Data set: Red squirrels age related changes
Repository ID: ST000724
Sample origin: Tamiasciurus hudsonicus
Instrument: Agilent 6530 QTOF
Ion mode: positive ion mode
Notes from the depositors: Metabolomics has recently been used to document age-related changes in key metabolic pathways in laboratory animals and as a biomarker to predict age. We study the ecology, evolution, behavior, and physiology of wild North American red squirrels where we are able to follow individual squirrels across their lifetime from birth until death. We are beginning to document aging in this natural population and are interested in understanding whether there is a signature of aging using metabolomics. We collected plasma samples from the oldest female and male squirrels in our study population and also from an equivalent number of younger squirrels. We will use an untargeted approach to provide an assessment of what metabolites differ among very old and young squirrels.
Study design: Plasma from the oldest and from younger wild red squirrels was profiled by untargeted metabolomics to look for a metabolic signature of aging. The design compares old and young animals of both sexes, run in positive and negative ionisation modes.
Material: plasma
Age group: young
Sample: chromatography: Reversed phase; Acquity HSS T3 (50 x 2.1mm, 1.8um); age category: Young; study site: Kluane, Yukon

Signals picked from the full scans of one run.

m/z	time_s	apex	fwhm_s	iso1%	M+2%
455.334	1237	9.2e3	4	31	-
992.850	1237	9.0e3	5	-	-
990.343	1237	6.8e3	6	-	-
994.856	1237	5.2e3	3	89	-
994.724	1237	5.0e3	4	88	-
997.355	1237	3.7e3	9	-	-
993.232	1237	3.6e3	6	-	-
989.981	1238	1.4e4	6	-	-
990.108	1238	1.2e4	5	9	-
989.711	1238	1.2e4	5	-	-
990.236	1238	9.3e3	7	-	-
992.979	1238	7.7e3	5	-	-
993.107	1238	5.3e3	5	-	-
995.102	1238	4.1e3	6	-	-
993.212	1238	3.4e3	7	-	-
365.137	1239	7.4e3	10	23	-
333.206	1240	5.6e3	14	25	-
359.220	1241	1.4e4	5	23	-
319.227	1241	8.7e3	5	23	13
401.231	1241	8.6e3	4	25	-
415.282	1242	7.4e3	4	28	-
357.278	1242	6.6e3	5	33	-
398.326	1242	5.5e3	5	31	-
317.212	1243	5.0e3	11	-	-
300.291	1243	1.3e4	5	23	-
143.960	1244	6.8e3	27	-	-
291.194	1245	8.3e3	5	21	-
269.212	1245	4.7e3	5	-	-
128.987	1245	3.9e3	12	-	-
84.960	1246	1.9e4	26	-	-
141.959	1246	1.4e4	27	-	-
158.998	1246	5.6e3	15	-	-
182.984	1246	3.4e3	27	-	-
397.221	1248	1.8e4	5	23	-
149.024	1248	4.2e3	4	-	-
293.210	1248	3.8e3	12	24	-
126.977	1248	5.0e3	27	-	-
361.234	1248	4.4e3	4	-	-
149.021	1248	4.4e3	5	-	-
357.229	1248	4.0e3	3	-	-
241.216	1250	4.1e3	5	-	-
941.575	1251	3.5e3	4	-	-
555.318	1251	2.0e4	3	24	-
155.047	1251	4.8e3	5	-	-
98.984	1251	3.8e3	4	-	-
211.110	1252	1.5e4	5	-	-
533.335	1252	3.7e3	4	-	-
468.329	1252	3.3e3	6	-	-
605.413	1252	4.4e3	4	41	-
313.144	1252	3.5e3	5	-	-
335.126	1253	7.6e3	5	-	-
854.335	1253	4.0e3	6	-	-
389.230	1253	9.1e3	5	27	-
852.598	1253	4.4e3	8	-	-
852.339	1254	1.0e4	3	-	-
852.522	1254	5.3e3	5	-	-
844.759	1254	3.5e3	6	-	-
854.426	1254	3.3e3	5	-	-
939.120	1254	1.1e4	5	-	-
941.066	1254	5.6e3	3	-	-
852.615	1254	4.8e3	7	-	-
941.380	1254	4.4e3	4	-	-
855.889	1255	3.4e3	3	-	-
939.778	1255	3.4e3	5	-	-
942.971	1255	3.3e3	7	-	-
854.522	1255	3.3e3	6	-	-
405.230	1255	3.2e3	4	-	-
942.664	1256	3.5e3	4	-	-
463.270	1256	6.3e3	6	31	-
937.680	1257	8.7e3	4	-	-
942.367	1257	3.8e3	5	-	-
205.086	1258	6.7e3	4	-	-
469.295	1258	1.2e4	5	31	-
279.162	1258	1.1e4	3	18	-
447.313	1258	7.5e3	4	41	-
474.263	1258	5.0e3	5	-	-
149.023	1259	4.6e3	4	-	-
251.164	1259	4.3e3	4	-	-
319.190	1261	1.1e4	4	21	-
315.197	1261	1.0e4	4	20	-
458.233	1261	3.5e3	4	37	-
337.230	1262	1.3e4	4	24	-
301.215	1262	3.7e3	4	-	-
317.212	1263	3.6e3	7	-	-
389.231	1264	5.6e3	6	19	-
501.320	1265	9.2e3	5	33	-
575.451	1265	3.2e3	4	40	-
239.164	1265	1.3e4	3	16	-
597.435	1265	9.9e3	4	37	-
197.189	1265	5.5e3	4	18	-
972.934	1265	4.3e3	5	-	-
378.242	1266	1.2e4	4	30	-
345.237	1266	4.5e3	5	-	-
915.487	1266	3.7e3	4	66	-
302.305	1266	3.4e3	3	-	-
381.265	1267	9.7e3	4	29	9
363.254	1267	4.6e3	4	23	-
874.147	1270	6.9e3	5	-	-
333.205	1275	3.4e3	4	24	-
433.330	1275	3.2e3	3	34	-
403.247	1275	4.3e3	5	27	28
455.312	1275	3.9e3	4	35	-
429.262	1276	3.3e3	7	24	-
476.280	1276	5.3e3	4	34	-
454.296	1276	3.9e3	4	-	-
243.196	1277	1.2e4	4	18	-
183.174	1277	1.5e4	4	13	-
540.367	1277	9.9e3	5	34	-
357.205	1277	5.6e3	4	-	-
309.205	1278	1.6e4	4	17	-
281.247	1278	8.3e3	4	-	-
400.343	1278	7.4e3	4	29	-
269.211	1278	6.6e3	5	27	15
283.228	1278	5.6e3	4	-	-
299.257	1278	3.3e3	4	-	-
562.349	1278	3.3e3	6	35	-
277.215	1279	9.2e3	4	23	-
411.309	1279	4.3e3	4	30	-
371.323	1280	3.4e3	4	-	-
305.245	1281	3.6e3	3	-	-
533.273	1281	1.3e4	4	32	-
373.276	1281	6.8e3	4	27	-
415.252	1281	3.3e3	8	-	-
438.303	1282	3.3e3	4	-	-
275.163	1283	8.6e3	9	17	-
427.285	1283	6.2e3	5	31	-
223.133	1283	1.1e4	4	15	-
540.367	1283	6.9e3	4	-	-
429.264	1284	8.3e3	4	30	-
562.350	1284	3.9e3	5	34	-
468.311	1284	1.8e4	4	30	7
516.306	1284	5.9e3	3	-	-
553.408	1284	3.3e3	4	34	-
400.343	1285	2.2e4	4	29	-
492.308	1285	1.4e4	4	36	10
490.295	1285	4.7e3	4	-	-
514.290	1285	4.9e3	4	-	-
482.310	1285	4.1e3	8	41	-
436.285	1285	3.6e3	4	-	-
295.227	1287	1.1e4	9	-	-
293.210	1287	1.0e4	4	22	-
617.365	1287	5.1e3	4	42	18
337.236	1287	4.9e3	7	-	-
509.277	1287	4.0e3	4	-	-
269.210	1288	9.3e3	4	19	-
297.242	1288	7.7e3	8	25	-
370.296	1288	6.0e3	3	-	-
452.314	1288	5.3e3	4	-	-
421.257	1288	3.8e3	3	-	-
453.308	1288	3.3e3	3	-	-
414.357	1290	1.0e4	4	31	7
249.184	1291	1.3e4	4	20	9
225.184	1291	6.3e3	4	16	-
408.311	1291	2.1e4	4	30	6
535.289	1291	7.8e3	4	37	-
282.190	1291	6.3e3	4	-	-
304.171	1292	4.4e3	3	-	-
323.221	1292	9.8e3	4	18	-
255.230	1292	9.2e3	3	19	-
282.188	1292	7.2e3	5	-	-
471.379	1293	9.2e3	4	37	-
405.299	1293	9.1e3	3	33	-
777.403	1293	1.7e4	6	46	16
299.203	1293	3.8e3	4	-	-
743.487	1293	3.5e3	3	48	-
339.194	1294	1.8e4	4	23	-
561.379	1294	1.0e4	6	42	14
293.210	1294	9.3e3	4	14	-
313.235	1294	6.7e3	4	-	-
426.358	1295	1.8e4	4	-	-
375.250	1295	7.2e3	4	-	-
143.068	1295	3.6e3	5	-	-
593.400	1296	1.2e4	4	37	-
447.274	1296	7.6e3	9	25	-
571.419	1296	5.1e3	3	39	-
327.252	1296	4.2e3	4	-	-
443.265	1296	3.5e3	4	-	-
429.264	1296	8.0e3	3	-	-
322.271	1296	6.0e3	4	-	-
577.407	1297	9.4e3	4	35	-
301.217	1297	1.4e4	6	19	-
351.250	1297	1.2e4	4	22	-
414.358	1297	4.3e3	4	-	-
539.431	1298	1.5e4	3	34	-
347.222	1298	6.7e3	5	23	-
253.632	1299	8.7e3	4	31	-
84.960	1299	1.9e4	30	-	-
440.315	1299	6.4e3	4	-	-
357.261	1299	3.6e3	5	-	-
343.224	1299	3.6e3	5	31	-
289.178	1300	1.4e4	4	16	-
503.333	1300	5.6e3	4	40	-
443.249	1300	7.9e3	3	32	-
249.184	1300	4.3e3	3	-	-
341.213	1301	8.6e3	3	-	-
455.280	1301	1.5e4	6	32	15
381.230	1301	8.5e3	3	-	-
325.217	1301	6.1e3	3	-	-
255.231	1301	3.4e3	3	-	-
285.222	1301	3.3e3	4	-	-
